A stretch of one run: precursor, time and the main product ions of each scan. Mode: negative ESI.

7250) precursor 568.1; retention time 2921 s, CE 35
mass/charge,Abundance
347.9,100
467.1,37
207.1,22
525.1,13
407.2,12
304.0,11
544.8,9
425.3,9
520.9,7
522.0,6
524.3,5
522.8,4
348.9,4

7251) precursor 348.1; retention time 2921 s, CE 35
mass/charge,Abundance
304.0,100
207.0,98
290.9,24
305.0,18
208.0,12

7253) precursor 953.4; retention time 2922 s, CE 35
mass/charge,Abundance
661.3,100
909.1,85
771.2,72
499.2,65
865.0,59
729.1,40
907.0,24
905.2,20
890.9,18
873.0,16
703.0,15
457.3,15
813.2,14
908.0,11
847.1,10
705.2,10
866.3,9
922.3,8
933.2,8
731.2,7
747.1,7
643.0,7
685.0,7
932.1,7
800.8,7
499.8,7
382.7,7
607.0,6
791.2,6
910.1,6
619.3,6
687.5,6
780.8,6
915.4,6
730.2,5
745.2,5

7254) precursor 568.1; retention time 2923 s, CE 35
mass/charge,Abundance
347.8,100
467.2,25
206.9,18
522.0,15
304.1,13
522.9,12
499.8,7
407.2,7
520.5,6
525.2,6
500.7,6
425.3,6
545.2,6
498.7,5
348.8,5
521.3,4
510.6,4

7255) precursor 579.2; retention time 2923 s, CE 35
mass/charge,Abundance
271.0,100
307.0,60
272.0,22
533.0,11
308.1,10

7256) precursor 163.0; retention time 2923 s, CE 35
mass/charge,Abundance
162.9,100
124.9,42
127.0,42
125.9,10
119.3,9
133.9,6
136.0,3
95.0,3
120.2,3

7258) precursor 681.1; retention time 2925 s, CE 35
mass/charge,Abundance
637.0,100
638.1,23

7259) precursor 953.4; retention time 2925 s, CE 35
mass/charge,Abundance
661.2,100
499.2,84
909.0,76
771.2,62
729.0,53
907.6,48
865.0,44
906.7,23
921.5,20
935.3,18
934.1,15
936.4,15
730.0,13
884.6,13
500.1,12
864.3,11
917.6,10
703.0,10
772.2,9
705.0,9
601.3,9
866.9,9
835.2,9
888.2,9
872.7,9
893.5,8
929.5,8
841.2,8
643.1,8
813.4,7
816.5,7
637.2,7
919.3,7
889.1,7
535.3,6
790.2,6

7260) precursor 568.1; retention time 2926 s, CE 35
mass/charge,Abundance
347.9,100
207.0,24
304.1,21
500.9,8
467.1,6
521.9,6
522.8,6
520.9,5
545.2,4

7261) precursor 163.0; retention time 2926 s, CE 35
mass/charge,Abundance
162.9,100
126.9,23
124.9,17
125.9,4
147.1,3
118.9,2
121.9,2

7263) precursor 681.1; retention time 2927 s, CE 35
mass/charge,Abundance
637.0,100
638.1,20

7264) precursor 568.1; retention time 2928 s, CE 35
mass/charge,Abundance
347.8,100
304.1,28
206.9,21
521.9,12
219.1,10
520.9,9
348.8,8
544.8,8
522.9,8
508.6,5

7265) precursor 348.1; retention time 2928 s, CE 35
mass/charge,Abundance
304.0,100
207.0,86
290.9,23
305.0,19
208.1,12

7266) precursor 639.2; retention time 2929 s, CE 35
mass/charge,Abundance
621.1,100
622.1,35
271.0,19
545.1,5
272.0,5

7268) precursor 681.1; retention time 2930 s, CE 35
mass/charge,Abundance
637.0,100
638.1,19

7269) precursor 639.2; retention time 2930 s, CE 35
mass/charge,Abundance
621.1,100
622.1,35
271.0,20
545.2,4

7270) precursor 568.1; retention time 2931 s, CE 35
mass/charge,Abundance
347.9,100
207.1,24
304.1,13
520.6,6
544.7,6
498.6,6
522.3,6
506.1,5
500.8,5
523.2,5
545.7,4
508.9,4
525.0,4

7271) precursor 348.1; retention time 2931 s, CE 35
mass/charge,Abundance
206.9,100
304.0,95
290.9,25
305.0,20
208.0,12

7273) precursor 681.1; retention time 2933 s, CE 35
mass/charge,Abundance
637.0,100
638.0,17

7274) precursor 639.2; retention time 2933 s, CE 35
mass/charge,Abundance
621.1,100
622.2,35
271.0,31
272.0,8

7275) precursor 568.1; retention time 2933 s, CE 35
mass/charge,Abundance
347.8,100
304.1,16
207.0,16
545.0,7
521.2,6
500.0,5
523.0,5
500.7,5
510.8,4

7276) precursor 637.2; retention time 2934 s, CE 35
mass/charge,Abundance
271.0,100
272.0,14
365.2,12

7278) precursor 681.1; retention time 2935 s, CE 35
mass/charge,Abundance
637.0,100
638.1,22

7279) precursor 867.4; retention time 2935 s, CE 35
mass/charge,Abundance
619.2,100
661.2,13
668.1,12
822.9,11
710.0,7
620.3,5
601.2,5

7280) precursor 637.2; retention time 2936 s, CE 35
mass/charge,Abundance
271.0,100
272.1,10
365.1,7

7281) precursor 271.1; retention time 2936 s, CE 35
mass/charge,Abundance
150.9,100
177.0,17
151.9,8
106.8,4
165.0,4

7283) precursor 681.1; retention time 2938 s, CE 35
mass/charge,Abundance
637.0,100
638.1,24

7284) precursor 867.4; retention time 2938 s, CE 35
mass/charge,Abundance
619.2,100
822.9,14
661.2,9
668.1,6
709.9,5
601.3,5

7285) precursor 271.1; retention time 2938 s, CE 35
mass/charge,Abundance
150.9,100
177.0,16
151.9,8

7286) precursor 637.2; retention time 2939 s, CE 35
mass/charge,Abundance
271.0,100
365.1,14
272.0,13

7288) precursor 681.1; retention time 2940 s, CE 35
mass/charge,Abundance
637.0,100
638.0,17

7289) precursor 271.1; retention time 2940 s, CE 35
mass/charge,Abundance
150.9,100
176.9,15
151.9,9
164.9,5

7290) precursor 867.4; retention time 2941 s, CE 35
mass/charge,Abundance
619.2,100
661.2,10
823.0,10
601.3,6
668.0,5
709.9,5

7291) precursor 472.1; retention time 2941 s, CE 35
mass/charge,Abundance
351.0,100
271.0,38
352.1,15

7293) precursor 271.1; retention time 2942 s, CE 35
mass/charge,Abundance
151.0,100
176.9,13
152.0,7
164.9,4
106.9,4

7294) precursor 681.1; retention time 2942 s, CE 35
mass/charge,Abundance
637.0,100
638.0,21

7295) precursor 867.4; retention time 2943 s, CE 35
mass/charge,Abundance
619.3,100
822.9,16
661.2,11
710.0,7
668.0,7
601.2,4

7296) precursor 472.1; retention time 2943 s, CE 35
mass/charge,Abundance
351.0,100
271.0,39
352.1,15

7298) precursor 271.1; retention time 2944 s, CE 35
mass/charge,Abundance
150.9,100
176.9,14
151.9,7

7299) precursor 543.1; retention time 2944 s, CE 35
mass/charge,Abundance
271.0,100

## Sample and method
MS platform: Thermo Scientific LTQ FT
Repository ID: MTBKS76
